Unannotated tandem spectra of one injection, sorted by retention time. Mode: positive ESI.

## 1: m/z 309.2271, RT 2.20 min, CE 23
283.125, 39 / 269.320, 42 / 230.192, 36 / 174.058, 47 / 166.816, 33 / 166.187, 43 / 124.150, 38 / 80.948, 100

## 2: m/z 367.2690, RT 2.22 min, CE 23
322.180, 37 / 313.782, 7 / 309.104, 23 / 294.186, 40 / 238.060, 6 / 190.086, 39 / 176.143, 100 / 133.136, 6 / 133.019, 6 / 83.002, 6
80.948, 11 / 77.049, 6

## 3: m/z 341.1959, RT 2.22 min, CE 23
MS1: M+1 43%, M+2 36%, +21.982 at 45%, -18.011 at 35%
341.191, 100 / 285.072, 15 / 213.110, 24 / 202.089, 29 / 187.788, 15 / 173.097, 24 / 138.993, 17 / 84.008, 14 / 62.982, 15

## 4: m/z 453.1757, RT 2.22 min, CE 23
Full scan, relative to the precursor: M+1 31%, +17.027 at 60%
453.176, 100 / 437.908, 6 / 435.971, 7 / 409.151, 21 / 312.049, 6 / 237.076, 9 / 202.089, 12 / 155.070, 26 / 154.985, 6 / 64.945, 6

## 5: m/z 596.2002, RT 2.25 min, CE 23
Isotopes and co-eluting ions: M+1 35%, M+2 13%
596.199, 100 / 405.959, 1 / 275.553, 1 / 237.315, 1 / 216.361, 1 / 165.963, 1 / 81.745, 1 / 64.152, 1

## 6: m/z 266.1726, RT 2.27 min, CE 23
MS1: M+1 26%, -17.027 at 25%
266.171, 100 / 257.206, 5 / 165.044, 3 / 158.046, 3 / 107.050, 4 / 96.902, 3 / 83.063, 3 / 81.888, 3 / 69.087, 4 / 55.082, 4

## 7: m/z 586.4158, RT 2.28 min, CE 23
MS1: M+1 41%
487.522, 47 / 315.120, 41 / 295.921, 45 / 276.232, 43 / 269.254, 45 / 108.892, 44 / 87.044, 100 / 64.090, 52

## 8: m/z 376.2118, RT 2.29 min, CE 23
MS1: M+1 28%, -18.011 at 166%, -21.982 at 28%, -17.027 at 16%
376.216, 100 / 359.859, 81 / 341.827, 70 / 208.921, 71 / 179.798, 62 / 162.960, 62 / 138.911, 69 / 82.022, 68

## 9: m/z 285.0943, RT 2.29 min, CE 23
285.094, 100 / 268.092, 6 / 239.179, 3 / 169.958, 2 / 164.155, 2 / 67.908, 2

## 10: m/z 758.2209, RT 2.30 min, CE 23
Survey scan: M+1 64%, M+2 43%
758.223, 8 / 600.846, 5 / 525.132, 5 / 503.108, 66 / 429.089, 70 / 415.037, 46 / 359.028, 47 / 355.070, 49 / 341.017, 9 / 325.309, 5
299.062, 100 / 295.103, 7 / 283.179, 6 / 281.051, 28 / 239.095, 14 / 228.970, 6 / 225.044, 13 / 222.831, 5 / 221.085, 23 / 167.056, 13
149.045, 11 / 80.948, 13

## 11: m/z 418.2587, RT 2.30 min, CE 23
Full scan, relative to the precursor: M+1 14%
346.081, 89 / 114.940, 100 / 108.060, 81 / 80.002, 98

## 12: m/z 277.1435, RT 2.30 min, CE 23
277.141, 100 / 259.168, 11 / 235.169, 15 / 219.778, 9 / 201.127, 11 / 149.871, 11 / 77.015, 11 / 67.075, 11

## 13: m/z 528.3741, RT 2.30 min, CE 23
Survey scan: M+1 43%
422.076, 100 / 76.841, 97

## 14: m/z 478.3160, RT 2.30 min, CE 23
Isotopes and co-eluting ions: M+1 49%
374.114, 86 / 295.552, 81 / 284.796, 91 / 231.168, 100

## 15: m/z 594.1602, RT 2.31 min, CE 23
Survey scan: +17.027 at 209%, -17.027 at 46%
275.597, 66 / 223.522, 61 / 184.074, 100 / 175.253, 56 / 154.642, 75 / 130.000, 70 / 126.687, 65 / 64.302, 59 / 63.864, 71

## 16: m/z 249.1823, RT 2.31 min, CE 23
249.184, 100 / 234.780, 3 / 231.174, 6 / 202.944, 3 / 187.050, 3 / 183.871, 3 / 91.000, 3 / 72.938, 3

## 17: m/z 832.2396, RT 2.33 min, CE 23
732.083, 7 / 429.089, 17 / 415.037, 15 / 355.070, 100 / 299.062, 24 / 281.051, 12 / 239.096, 13 / 231.781, 7 / 221.085, 8 / 202.078, 51
111.092, 6

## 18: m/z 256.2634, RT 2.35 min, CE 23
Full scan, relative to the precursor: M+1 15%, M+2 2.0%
256.263, 100

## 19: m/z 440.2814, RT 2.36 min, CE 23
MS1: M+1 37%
440.278, 15 / 420.810, 12 / 311.130, 60 / 202.078, 100

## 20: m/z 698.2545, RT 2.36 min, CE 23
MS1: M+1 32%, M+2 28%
515.501, 15 / 402.944, 13 / 331.315, 12 / 310.869, 14 / 221.085, 13 / 209.961, 14 / 203.082, 16 / 202.078, 100

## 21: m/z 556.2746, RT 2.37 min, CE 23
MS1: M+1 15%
222.244, 52 / 206.995, 51 / 115.075, 100 / 107.916, 49

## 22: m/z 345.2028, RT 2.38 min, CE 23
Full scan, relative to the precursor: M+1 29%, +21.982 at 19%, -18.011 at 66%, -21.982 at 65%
345.204, 100 / 285.185, 7 / 208.828, 2 / 203.106, 16 / 187.112, 4 / 141.976, 2 / 135.174, 3 / 127.088, 2 / 101.923, 2 / 89.950, 2

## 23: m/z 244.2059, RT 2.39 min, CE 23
244.205, 100 / 118.880, 4 / 68.031, 4

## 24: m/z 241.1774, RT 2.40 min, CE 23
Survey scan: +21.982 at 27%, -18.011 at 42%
241.178, 100 / 235.265, 4 / 222.021, 3 / 202.089, 6 / 186.171, 3 / 183.889, 3 / 77.104, 3

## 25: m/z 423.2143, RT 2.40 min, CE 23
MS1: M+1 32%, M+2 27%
423.214, 100 / 196.341, 5 / 175.951, 5 / 153.292, 5 / 123.706, 5 / 106.329, 5 / 103.712, 5 / 65.107, 5 / 57.069, 5 / 50.697, 5

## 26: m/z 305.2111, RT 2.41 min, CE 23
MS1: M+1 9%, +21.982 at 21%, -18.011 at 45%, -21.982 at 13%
305.209, 100 / 287.201, 17 / 139.920, 8 / 113.016, 9 / 111.922, 9 / 76.917, 9 / 62.927, 11

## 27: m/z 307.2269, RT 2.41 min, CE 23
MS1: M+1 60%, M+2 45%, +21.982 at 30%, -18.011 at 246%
307.225, 100 / 286.315, 37 / 283.818, 43 / 226.235, 35

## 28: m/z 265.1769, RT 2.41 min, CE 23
265.179, 100 / 248.749, 2 / 209.117, 8 / 174.921, 2 / 57.070, 2 / 52.058, 2

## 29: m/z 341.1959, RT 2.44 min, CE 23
341.193, 100 / 323.144, 60 / 300.317, 47 / 202.089, 89 / 173.096, 79 / 160.992, 45 / 152.862, 37 / 148.016, 46 / 112.150, 42 / 83.012, 48
62.982, 51

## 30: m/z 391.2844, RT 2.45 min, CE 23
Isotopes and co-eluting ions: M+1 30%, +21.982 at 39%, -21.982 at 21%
215.049, 50 / 202.089, 100 / 81.069, 48

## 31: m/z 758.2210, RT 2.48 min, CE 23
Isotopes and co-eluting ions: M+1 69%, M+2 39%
556.557, 6 / 522.976, 6 / 503.107, 54 / 429.088, 52 / 415.037, 47 / 408.727, 6 / 359.028, 39 / 355.069, 42 / 351.774, 5 / 341.018, 7
339.180, 6 / 299.062, 100 / 281.051, 41 / 239.095, 28 / 225.043, 10 / 221.085, 19 / 202.089, 13 / 149.045, 13 / 89.920, 6 / 80.948, 9

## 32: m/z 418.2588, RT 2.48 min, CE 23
228.964, 100 / 210.254, 64 / 164.068, 61 / 105.952, 69 / 92.974, 69 / 65.090, 63

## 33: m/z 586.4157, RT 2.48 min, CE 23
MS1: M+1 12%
538.943, 79 / 366.815, 82 / 341.706, 78 / 97.950, 71 / 87.044, 100

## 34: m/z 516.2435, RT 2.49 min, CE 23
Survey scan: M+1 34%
516.243, 100 / 197.949, 2 / 179.855, 2 / 90.068, 2 / 81.008, 2

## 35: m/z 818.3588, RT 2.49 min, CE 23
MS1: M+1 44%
816.133, 13 / 765.664, 13 / 471.005, 12 / 469.304, 13 / 228.960, 17 / 202.089, 21 / 118.066, 14 / 113.060, 100 / 87.894, 13

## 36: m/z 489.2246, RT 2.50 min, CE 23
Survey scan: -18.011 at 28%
320.802, 93 / 230.759, 100 / 109.861, 92

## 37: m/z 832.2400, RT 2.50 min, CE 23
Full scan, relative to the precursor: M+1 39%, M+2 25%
695.037, 7 / 543.926, 7 / 521.339, 7 / 429.088, 11 / 415.039, 12 / 373.429, 7 / 355.070, 100 / 299.062, 23 / 281.052, 11 / 239.096, 16
221.086, 10 / 202.089, 13 / 151.007, 7

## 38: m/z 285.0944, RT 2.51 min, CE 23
285.094, 100 / 268.091, 6 / 202.089, 7 / 187.793, 4

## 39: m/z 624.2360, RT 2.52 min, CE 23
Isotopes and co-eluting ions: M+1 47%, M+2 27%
442.203, 49 / 309.167, 53 / 286.994, 51 / 202.089, 100 / 194.845, 51 / 113.149, 46 / 108.945, 44 / 75.975, 47 / 69.003, 55

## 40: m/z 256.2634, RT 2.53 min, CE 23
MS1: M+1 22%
256.263, 100

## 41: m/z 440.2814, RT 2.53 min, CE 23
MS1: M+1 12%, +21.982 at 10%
311.130, 100 / 263.874, 31 / 247.045, 31 / 231.151, 28 / 202.089, 47 / 99.918, 27 / 80.084, 30 / 57.928, 31

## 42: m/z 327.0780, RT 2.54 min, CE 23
327.078, 100 / 228.965, 5 / 202.066, 10

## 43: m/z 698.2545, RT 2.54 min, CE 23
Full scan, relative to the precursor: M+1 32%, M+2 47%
490.048, 76 / 397.985, 76 / 295.104, 100 / 290.089, 72 / 280.143, 88 / 225.011, 77 / 176.085, 79 / 171.871, 71 / 153.078, 73 / 84.056, 67
80.948, 86

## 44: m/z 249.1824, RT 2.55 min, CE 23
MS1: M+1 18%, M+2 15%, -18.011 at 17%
249.184, 100 / 228.969, 5 / 202.089, 7 / 189.164, 7 / 65.045, 4 / 56.034, 5 / 55.003, 4

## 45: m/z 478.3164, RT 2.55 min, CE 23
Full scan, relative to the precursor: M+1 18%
403.870, 81 / 289.072, 98 / 286.137, 98 / 235.975, 100 / 156.844, 82 / 132.967, 90 / 128.832, 86 / 96.873, 85

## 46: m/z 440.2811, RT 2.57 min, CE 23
195.869, 89 / 161.006, 100 / 152.051, 90 / 126.005, 81 / 93.090, 83

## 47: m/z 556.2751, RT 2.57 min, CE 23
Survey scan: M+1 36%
370.908, 51 / 228.966, 58 / 202.089, 100 / 93.915, 46 / 84.066, 47

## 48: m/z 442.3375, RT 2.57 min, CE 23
417.335, 91 / 363.116, 87 / 255.235, 87 / 151.847, 89 / 132.132, 92 / 132.041, 84 / 114.897, 89 / 62.977, 100

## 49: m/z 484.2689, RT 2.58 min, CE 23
484.276, 54 / 432.728, 13 / 412.222, 13 / 225.068, 14 / 202.078, 100 / 82.959, 11

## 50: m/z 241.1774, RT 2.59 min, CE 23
241.178, 100 / 216.783, 4 / 202.078, 22 / 199.111, 5 / 62.931, 4

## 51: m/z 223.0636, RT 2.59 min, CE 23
223.063, 100 / 207.033, 11 / 203.082, 9 / 202.078, 63 / 166.829, 12 / 164.921, 11 / 145.065, 14 / 137.942, 10 / 123.916, 10 / 86.887, 11
70.912, 12 / 65.066, 9 / 55.043, 9

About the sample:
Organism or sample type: Homo sapiens
MS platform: Thermo Orbitrap Exploris 240
Study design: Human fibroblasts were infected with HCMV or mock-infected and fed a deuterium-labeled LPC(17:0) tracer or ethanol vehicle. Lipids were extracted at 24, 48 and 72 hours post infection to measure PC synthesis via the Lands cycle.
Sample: strain: HFF-hTERT fibroblasts; treatment: HCMV infection (TB40/E-GFP); material: cultured fibroblast cells; time: 48 hours post infection
Dataset: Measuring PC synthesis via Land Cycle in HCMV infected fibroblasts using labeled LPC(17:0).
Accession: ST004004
